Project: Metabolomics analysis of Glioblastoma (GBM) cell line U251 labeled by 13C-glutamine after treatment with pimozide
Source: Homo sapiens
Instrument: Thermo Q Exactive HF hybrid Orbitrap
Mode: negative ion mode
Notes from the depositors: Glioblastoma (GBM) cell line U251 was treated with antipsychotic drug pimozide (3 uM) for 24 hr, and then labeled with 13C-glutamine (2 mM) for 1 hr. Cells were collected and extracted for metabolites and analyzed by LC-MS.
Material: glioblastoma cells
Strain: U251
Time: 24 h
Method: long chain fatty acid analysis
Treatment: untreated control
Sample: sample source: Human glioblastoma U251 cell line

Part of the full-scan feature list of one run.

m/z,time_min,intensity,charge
437.400,17.52,1.1e5,1
653.465,17.53,1.1e5,1
783.587,17.53,9.8e4,-
411.348,17.57,2.1e5,1
742.550,17.57,1.2e5,1
744.569,17.57,1.9e5,1
383.317,17.60,2.4e5,1
443.248,17.63,3.7e5,1
397.333,17.68,2.0e5,-
340.331,17.68,8.4e4,-
339.327,17.68,3.4e5,-
787.535,17.71,1.9e5,-
745.515,17.71,1.2e5,1
786.532,17.73,4.0e5,-
413.343,17.73,9.5e4,1
760.562,17.80,1.2e5,1
512.469,17.80,1.6e5,1
763.601,17.81,3.6e5,1
708.521,17.83,2.9e5,1
722.537,17.83,1.2e5,1
325.311,17.86,1.3e5,-
751.527,17.87,9.3e4,-
425.364,17.87,1.4e5,1
411.348,17.89,2.6e5,1
655.423,17.91,1.1e5,1
736.516,17.92,2.3e5,1
798.531,17.93,2.2e5,1
409.311,17.97,2.3e5,1
598.506,17.97,1.4e5,-
485.385,17.98,1.6e5,1
393.299,17.98,5.1e5,1
407.315,17.98,2.0e5,1
714.557,17.98,9.2e4,-
425.364,17.98,8.8e4,1
710.479,17.98,5.2e5,1
760.560,17.98,4.5e5,1
782.537,17.98,1.2e5,-
694.285,17.99,2.1e5,1
758.538,18.00,1.9e5,1
529.279,18.00,1.1e5,1
479.336,18.00,2.3e5,1
485.274,18.00,2.0e5,1
475.360,18.00,1.2e5,-
431.314,18.00,8.2e4,1
352.255,18.00,7.8e4,-
493.352,18.00,8.8e4,1
528.464,18.01,1.5e5,-
351.252,18.02,3.6e5,-
596.336,18.02,2.1e5,1
451.380,18.02,9.2e4,1
381.338,18.03,1.2e5,1
551.469,18.03,1.1e5,-
337.236,18.03,9.4e4,-
764.525,18.03,9.4e4,-
365.268,18.03,1.2e5,1
566.480,18.03,4.9e5,1
186.114,18.03,3.9e5,1
748.516,18.03,3.1e5,1
473.279,18.03,2.6e5,1
323.221,18.03,2.5e5,-
743.525,18.03,1.5e5,-
403.307,18.03,1.5e5,1
741.513,18.03,1.3e5,1
766.547,18.03,1.3e5,1
245.103,18.03,1.3e5,-
339.327,18.03,1.2e5,1
496.438,18.03,1.2e5,1
599.454,18.03,1.1e5,1
549.463,18.03,1.1e5,1
625.468,18.03,1.0e5,1
715.494,18.03,9.6e4,1
623.452,18.03,9.0e4,1
556.478,18.03,8.8e4,1
242.176,18.03,8.7e4,-
257.103,18.03,8.5e4,-
273.134,18.03,8.3e4,-
215.093,18.03,1.4e5,1
405.315,18.03,1.4e5,1
293.176,18.03,1.3e5,1
740.525,18.03,1.2e5,-
521.361,18.04,1.1e5,1
712.296,18.04,1.4e5,1
622.247,18.04,8.2e4,1
397.333,18.04,8.1e4,1
196.026,18.06,2.2e5,1
789.552,18.10,4.2e5,-
389.343,18.10,3.2e5,1
734.537,18.10,8.9e4,-
313.079,18.12,5.7e5,1
776.541,18.12,3.4e5,-
655.161,18.12,2.4e5,1
790.555,18.12,1.6e5,1
508.474,18.12,1.1e5,1
239.060,18.12,1.1e5,-
771.533,18.12,1.1e5,-
351.327,18.12,1.1e5,-
762.533,18.18,3.7e5,1
736.494,18.20,1.7e5,1
777.546,18.20,1.1e5,-
786.532,18.20,8.1e4,-
495.442,18.21,8.1e4,1
411.348,18.25,1.0e5,1
580.216,18.26,2.1e5,1
552.464,18.29,9.0e4,-
744.566,18.31,2.4e5,1
640.627,18.31,1.9e5,-
758.584,18.31,1.7e5,1
654.642,18.31,1.5e5,1
641.630,18.32,8.8e4,1
383.354,18.33,1.7e5,1
415.359,18.37,1.1e5,1
577.485,18.40,4.5e5,1
752.539,18.40,2.0e5,-
747.532,18.40,8.0e4,1
554.481,18.48,8.5e4,1
385.333,18.49,1.4e5,1
580.341,18.51,1.0e5,1
465.432,18.53,3.4e5,1
439.380,18.55,1.0e5,1
411.348,18.61,1.8e5,1
564.345,18.63,7.9e4,1
762.511,18.65,7.8e4,1
790.564,18.70,4.9e5,1
688.495,18.71,8.9e4,1
367.359,18.72,2.6e5,1
554.480,18.74,4.2e5,1
568.496,18.74,2.3e5,1
391.359,18.79,3.3e5,1
650.278,18.85,1.3e5,1
664.294,18.85,1.2e5,1
788.527,18.86,2.2e5,1
439.380,18.87,1.2e5,1
738.510,18.88,2.9e5,1
714.511,18.92,2.2e5,1
580.496,18.93,3.9e5,1
594.512,18.93,2.1e5,1
740.328,18.94,8.0e4,1
353.343,18.96,2.5e5,1
746.515,19.00,5.7e5,1
654.253,19.00,9.3e4,1
608.247,19.06,2.9e5,1
764.527,19.08,5.1e5,1
790.560,19.08,1.3e5,1
381.374,19.11,1.4e5,-
772.532,19.16,2.2e5,1
580.496,19.16,1.2e5,1
762.569,19.16,1.2e5,1
748.533,19.25,1.8e5,1
792.580,19.27,1.8e5,1
778.564,19.27,3.3e5,1
582.511,19.32,9.7e4,1
453.395,19.37,1.1e5,1
368.362,19.40,1.9e5,1
313.079,19.42,1.4e5,1
729.180,19.42,1.1e5,1
748.532,19.43,3.3e5,1
537.489,19.46,8.0e4,-
790.543,19.47,2.1e5,-
791.546,19.48,1.1e5,1
393.374,19.50,2.2e5,-
446.969,19.50,9.7e4,-
330.981,19.55,9.0e4,-
692.327,19.55,2.9e5,1
678.311,19.55,2.2e5,1
596.527,19.56,2.1e5,1
582.511,19.57,3.6e5,1
716.526,19.57,1.7e5,1
792.559,19.67,1.7e5,1
196.026,19.71,2.9e5,-
473.283,19.71,1.9e5,1
682.286,19.72,1.4e5,1
716.526,19.72,1.4e5,1
658.240,19.72,1.3e5,1
685.260,19.72,9.8e4,1
571.499,19.72,2.9e5,1
774.548,19.72,1.7e5,1
598.516,19.73,2.3e5,1
649.515,19.75,1.1e5,1
595.543,19.75,4.1e5,1
578.528,19.75,1.2e5,1
636.279,19.76,3.0e5,1
790.601,19.77,1.5e5,-
750.548,19.77,1.4e5,1
381.374,19.81,1.6e5,1
409.406,19.96,1.2e5,1
750.548,19.98,1.1e5,-
223.001,20.02,7.9e4,-
481.427,20.11,1.0e5,1
326.989,20.12,8.5e4,-
395.390,20.18,3.4e5,1
720.357,20.18,3.3e5,1
706.342,20.18,2.2e5,1
391.001,20.19,1.1e5,-
358.995,20.24,1.1e5,-
437.026,20.24,8.1e4,-
455.015,20.24,7.9e4,-
387.030,20.25,9.1e4,-
291.008,20.31,2.4e5,-
308.999,20.31,1.9e5,-
323.014,20.31,1.8e5,1
405.019,20.31,1.1e5,-
247.001,20.31,9.6e4,-
196.026,20.34,3.1e5,-
789.472,20.34,8.1e4,1
713.291,20.34,3.9e5,1
686.272,20.34,3.8e5,1
473.283,20.34,2.8e5,1
710.317,20.34,2.6e5,1
696.301,20.34,2.6e5,1
283.264,20.34,1.7e5,1
215.093,20.34,1.5e5,-
186.114,20.34,1.3e5,-
277.181,20.34,1.2e5,1
325.184,20.34,9.4e4,1
752.563,20.34,9.3e4,1
245.103,20.34,8.9e4,-
273.134,20.34,8.2e4,-
257.103,20.34,7.8e4,-
255.233,20.35,2.0e5,1
293.177,20.35,1.0e5,1
744.557,20.35,9.3e4,1
201.077,20.35,8.3e4,-
259.119,20.36,8.2e4,-
241.011,20.37,2.1e5,-
226.995,20.37,1.9e5,-
209.005,20.37,1.7e5,-
201.958,20.37,1.1e5,-
269.005,20.37,8.0e4,-
355.022,20.37,1.4e5,1
255.026,20.37,9.0e4,-
223.020,20.37,1.1e5,-
273.017,20.38,1.8e5,-
276.992,20.38,1.5e5,-
337.030,20.38,1.1e5,-
319.002,20.38,9.6e4,-
423.008,20.38,9.5e4,-
351.009,20.38,9.4e4,-
665.313,20.38,8.7e4,-
301.012,20.38,8.3e4,-
286.996,20.38,8.3e4,-
259.001,20.38,2.4e5,-
333.018,20.38,7.8e4,-
664.310,20.38,2.9e5,-
194.989,20.38,1.1e5,-
305.024,20.39,1.2e5,-
307.002,20.39,9.3e4,-
244.986,20.39,8.7e4,-
339.009,20.40,8.6e4,-
289.011,20.40,8.8e4,-
264.992,20.41,9.1e4,-
180.990,20.41,8.1e4,-
341.005,20.41,1.8e5,-
373.012,20.41,1.6e5,-
218.989,20.41,9.2e4,-
274.996,20.41,8.3e4,-
257.005,20.41,8.2e4,-
626.549,20.45,3.3e5,1
677.548,20.45,1.9e5,1
599.530,20.45,1.7e5,1
723.501,20.45,9.2e4,-
606.559,20.46,3.7e5,1
681.488,20.46,8.7e4,-
239.060,20.50,1.9e5,-
585.330,20.63,7.9e4,1
651.522,20.68,8.9e4,1
793.505,20.68,1.1e5,1
637.506,20.68,7.9e4,1
734.373,20.75,8.6e4,-
748.390,20.76,1.4e5,1
423.421,20.88,1.7e5,1
769.505,20.93,1.5e5,1
741.322,20.93,4.5e5,1
745.504,20.93,4.0e5,-
743.488,20.93,2.6e5,1
738.348,20.93,1.8e5,1
714.304,20.93,1.7e5,1
724.332,20.93,1.2e5,1
719.489,20.93,8.4e4,1
325.185,20.94,8.7e4,-
746.508,20.94,1.7e5,-
571.384,20.94,1.6e5,1
795.521,20.94,3.4e5,1
666.605,20.94,1.0e5,-
585.399,20.94,9.6e4,1
683.597,20.95,8.0e4,1
692.343,20.97,9.7e4,1
738.348,21.67,8.3e4,-
255.233,21.72,8.8e4,1
